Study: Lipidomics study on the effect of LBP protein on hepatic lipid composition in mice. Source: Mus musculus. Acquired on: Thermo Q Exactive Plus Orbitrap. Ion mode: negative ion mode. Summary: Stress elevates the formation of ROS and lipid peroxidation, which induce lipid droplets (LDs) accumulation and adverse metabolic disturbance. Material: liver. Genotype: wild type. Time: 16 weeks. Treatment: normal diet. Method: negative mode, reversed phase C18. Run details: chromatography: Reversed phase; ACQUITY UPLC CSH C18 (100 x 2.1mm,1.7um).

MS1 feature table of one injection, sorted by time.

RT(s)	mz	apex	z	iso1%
143	680.411	5.4e4	-	-
143	653.402	4.9e4	-	-
143	343.005	3.9e4	-	-
144	655.418	1.3e5	1	49
144	594.337	4.1e4	-	-
146	526.348	2.9e5	1	27
146	701.423	5.3e4	-	-
146	691.395	5.2e4	-	-
147	504.307	1.1e5	1	31
147	511.301	6.0e4	-	-
147	262.136	3.8e4	-	-
148	622.331	6.9e4	-	-
148	508.301	4.4e4	-	-
150	436.281	1.4e5	-	-
150	354.299	6.7e4	-	-
150	506.903	4.4e4	-	-
151	552.364	1.8e5	1	34
152	422.942	1.2e5	-	-
152	360.972	8.2e4	-	-
152	603.351	6.0e4	-	-
152	324.922	5.4e4	-	-
152	386.892	3.9e4	-	-
154	312.252	5.6e4	-	-
154	580.360	4.8e4	-	-
154	462.296	4.0e4	-	-
155	466.291	2.9e5	1	24
155	438.296	5.2e4	-	-
156	558.916	5.2e4	-	-
158	310.856	5.2e4	-	-
160	762.414	6.4e4	1	56
162	613.333	6.9e4	-	-
162	644.847	4.8e4	-	-
162	454.879	4.5e4	-	-
163	428.959	5.1e4	-	-
163	211.881	4.7e4	-	-
163	550.861	4.2e4	-	-
163	540.819	3.9e4	-	-
164	490.930	7.1e4	-	-
166	482.874	3.8e4	-	-
167	579.300	6.8e4	-	-
